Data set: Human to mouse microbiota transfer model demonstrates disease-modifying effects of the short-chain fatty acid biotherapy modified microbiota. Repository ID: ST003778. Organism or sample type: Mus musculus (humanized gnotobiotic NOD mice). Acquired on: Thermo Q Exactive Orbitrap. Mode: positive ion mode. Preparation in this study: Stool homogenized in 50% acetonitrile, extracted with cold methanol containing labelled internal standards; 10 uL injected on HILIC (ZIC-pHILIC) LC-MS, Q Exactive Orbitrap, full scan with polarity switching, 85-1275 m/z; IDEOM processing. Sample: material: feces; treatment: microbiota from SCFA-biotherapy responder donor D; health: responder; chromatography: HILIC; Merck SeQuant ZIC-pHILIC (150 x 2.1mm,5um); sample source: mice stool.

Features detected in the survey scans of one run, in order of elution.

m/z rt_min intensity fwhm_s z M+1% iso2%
354.118 9.10 1.1e6 8 - - -
278.114 9.11 1.1e6 9 - - -
246.087 9.13 5.2e6 15 - - -
210.088 9.13 4.6e6 20 - - -
126.066 9.13 4.4e6 15 - - -
332.160 9.13 2.9e6 17 - - -
296.162 9.13 2.4e6 15 - - -
263.124 9.13 2.2e6 27 - - -
559.157 9.13 1.3e6 20 - - -
285.108 9.13 1.1e6 23 - - -
410.155 9.13 1.1e6 26 - - -
236.078 9.14 6.0e6 16 - - -
176.129 9.14 4.0e6 36 - - -
338.144 9.14 1.3e6 10 - - -
266.139 9.14 1.3e6 66 - - -
333.165 9.14 1.2e6 48 - - -
293.186 9.16 2.0e6 16 - - -
320.197 9.16 1.9e6 19 - - -
344.134 9.16 1.4e6 28 - - -
186.124 9.16 1.3e6 25 - - -
285.129 9.16 1.2e6 27 - - -
359.181 9.16 1.1e6 57 - - -
349.161 9.17 3.8e6 26 - - -
168.102 9.17 1.6e6 16 - - -
587.071 9.17 1.1e6 8 - - -
164.092 9.19 5.7e6 23 - - -
159.077 9.19 3.5e6 15 - - -
201.088 9.19 1.9e6 35 - - -
253.155 9.19 1.5e6 19 - - -
317.171 9.19 1.4e6 50 - - -
329.147 9.19 1.1e6 13 - - -
180.086 9.19 1.1e6 8 - - -
232.118 9.20 6.0e6 77 - - -
467.251 9.20 2.3e6 20 - - -
232.088 9.20 1.6e6 14 - - -
208.083 9.20 1.2e6 33 - - -
293.112 9.22 1.9e6 37 - - -
433.112 9.22 1.5e6 14 - - -
286.107 9.22 1.2e6 21 - - -
229.082 9.22 1.2e6 30 - - -
399.177 9.22 1.2e6 11 - - -
250.129 9.23 4.2e6 43 - - -
257.150 9.23 2.5e6 17 - - -
338.171 9.23 2.3e6 15 - - -
349.140 9.23 2.3e6 22 - - -
146.060 9.23 2.0e6 12 - - -
185.081 9.23 1.6e6 23 - - -
369.140 9.23 1.2e6 10 - - -
173.081 9.25 2.6e6 21 - - -
150.113 9.26 6.0e6 16 - - -
336.192 9.26 2.4e6 30 - - -
255.098 9.26 1.5e6 35 - - -
99.044 9.28 4.5e6 17 - - -
218.139 9.28 3.5e6 16 - - -
308.136 9.28 3.4e6 24 - - -
269.150 9.28 2.7e6 27 - - -
354.202 9.28 1.9e6 25 - - -
137.030 9.28 1.6e6 13 - - -
137.037 9.28 1.6e6 12 - - -
247.129 9.28 1.3e6 43 - - -
416.155 9.28 1.3e6 14 - - -
556.167 9.28 1.2e6 15 - - -
184.061 9.29 5.2e6 16 - - -
219.098 9.29 2.4e6 27 - - -
406.209 9.29 2.2e6 18 - - -
489.172 9.29 2.2e6 12 - - -
137.057 9.29 2.2e6 14 - - -
119.035 9.29 1.7e6 17 - - -
327.169 9.29 1.4e6 9 - - -
263.103 9.29 1.3e6 38 - - -
361.140 9.29 1.3e6 75 - - -
366.214 9.29 1.2e6 13 - - -
210.123 9.29 1.1e6 14 - - -
286.142 9.31 5.7e6 16 - - -
172.108 9.31 4.8e6 15 - - -
138.043 9.31 4.7e6 14 - - -
492.184 9.31 2.6e6 13 - - -
216.070 9.31 2.4e6 15 - - -
137.055 9.31 2.2e6 8 - - -
483.170 9.31 1.7e6 13 - - -
169.069 9.31 1.4e6 20 - - -
367.150 9.31 1.4e6 35 - - -
455.117 9.31 1.3e6 21 - - -
334.129 9.31 1.3e6 20 - - -
329.183 9.31 1.2e6 27 - - -
371.145 9.31 1.2e6 24 - - -
479.189 9.31 1.2e6 10 - - -
142.050 9.31 1.1e6 16 - - -
527.162 9.32 2.3e6 10 - - -
220.108 9.32 1.5e6 32 - - -
374.237 9.32 1.5e6 54 - - -
177.096 9.32 1.1e6 16 - - -
218.093 9.34 2.2e6 15 - - -
451.165 9.34 2.1e6 15 - - -
376.172 9.34 1.9e6 14 - - -
208.064 9.36 3.3e6 44 - - -
617.190 9.36 3.0e6 42 - - -
241.071 9.36 2.1e6 15 - - -
179.082 9.36 2.0e6 18 - - -
232.061 9.36 1.2e6 16 - - -
388.149 9.36 1.1e6 9 - - -
463.180 9.36 1.1e6 22 - - -
523.227 9.37 5.0e6 14 1 34 -
294.156 9.37 4.8e6 27 - - -
111.044 9.37 3.7e6 18 - - -
360.165 9.37 2.8e6 25 - - -
276.159 9.37 2.4e6 14 - - -
137.060 9.37 2.1e6 15 - - -
252.109 9.37 1.5e6 40 - - -
318.182 9.37 1.5e6 29 - - -
378.118 9.37 1.2e6 64 - - -
284.125 9.39 5.5e6 63 - - -
409.173 9.39 3.3e6 17 - - -
339.154 9.39 2.9e6 115 - - -
137.065 9.39 2.7e6 13 - - -
126.022 9.39 2.4e6 14 - - -
110.060 9.39 2.1e6 13 - - -
267.121 9.39 1.9e6 15 - - -
306.132 9.39 1.2e6 21 - - -
364.187 9.39 1.2e6 18 - - -
282.120 9.39 1.2e6 62 - - -
326.122 9.40 4.6e6 47 1 22 -
274.149 9.40 4.5e6 24 - - -
227.128 9.40 2.1e6 15 - - -
382.208 9.40 1.8e6 39 - - -
175.108 9.40 1.6e6 27 - - -
250.072 9.40 1.6e6 15 - - -
168.033 9.42 2.7e6 15 - - -
225.087 9.42 1.9e6 56 - - -
188.038 9.42 1.5e6 15 - - -
347.158 9.43 2.9e6 29 - - -
198.113 9.43 2.0e6 36 - - -
241.155 9.43 1.8e6 19 - - -
303.135 9.43 1.8e6 21 - - -
295.128 9.45 4.9e6 50 - - -
291.108 9.45 1.7e6 15 - - -
209.118 9.45 1.6e6 63 - - -
232.093 9.45 1.4e6 14 - - -
184.109 9.45 1.1e6 21 - - -
224.103 9.46 3.6e6 23 - - -
100.076 9.46 2.4e6 12 - - -
186.113 9.46 2.1e6 20 - - -
355.186 9.48 4.8e6 17 1 20 -
113.035 9.48 4.4e6 13 - - -
225.124 9.48 4.2e6 18 - - -
334.093 9.48 3.0e6 16 - - -
309.096 9.48 1.3e6 12 - - -
164.038 9.49 1.8e6 23 - - -
209.054 9.49 1.6e6 16 - - -
324.145 9.49 1.5e6 21 - - -
291.086 9.49 1.1e6 16 - - -
394.161 9.51 2.2e6 21 - - -
247.082 9.51 1.5e6 22 - - -
201.124 9.51 1.5e6 15 - - -
458.193 9.51 1.1e6 8 - - -
313.153 9.51 1.1e6 5 - - -
274.129 9.52 5.2e6 68 - - -
196.084 9.52 2.5e6 17 - - -
277.086 9.52 2.0e6 25 - - -
146.118 9.52 1.8e6 16 - - -
188.129 9.52 1.5e6 45 - - -
278.103 9.52 1.4e6 48 - - -
169.061 9.52 1.3e6 31 - - -
359.160 9.52 1.2e6 32 - - -
394.198 9.52 1.2e6 25 - - -
310.150 9.54 2.0e6 24 - - -
383.146 9.54 1.4e6 62 - - -
156.077 9.54 1.2e6 18 - - -
374.207 9.54 1.1e6 19 - - -
162.113 9.54 1.1e6 11 - - -
379.171 9.55 1.7e6 31 - - -
396.192 9.55 1.5e6 15 - - -
336.156 9.55 1.4e6 27 - - -
320.161 9.55 1.2e6 25 - - -
326.157 9.55 1.1e6 24 - - -
233.092 9.55 1.1e6 26 - - -
387.176 9.57 3.4e6 29 - - -
390.188 9.57 3.0e6 17 1 36 -
141.114 9.57 1.3e6 87 - - -
329.166 9.57 1.2e6 21 - - -
192.124 9.57 1.2e6 44 - - -
172.061 9.57 1.1e6 25 - - -
114.066 9.58 5.7e6 15 - - -
214.119 9.58 2.8e6 39 - - -
272.126 9.58 2.7e6 19 - - -
308.114 9.58 2.2e6 18 - - -
233.113 9.58 2.1e6 14 - - -
244.082 9.58 2.0e6 35 - - -
518.210 9.58 1.6e6 25 - - -
120.066 9.58 1.6e6 23 - - -
257.102 9.58 1.3e6 67 - - -
241.082 9.58 1.3e6 35 - - -
329.147 9.58 1.2e6 19 - - -
275.102 9.58 1.1e6 14 - - -
292.140 9.60 3.9e6 69 - - -
385.172 9.60 1.4e6 43 - - -
412.170 9.60 1.1e6 15 - - -
309.145 9.61 5.4e6 21 - - -
400.160 9.61 1.2e6 73 - - -
314.122 9.63 3.5e6 41 - - -
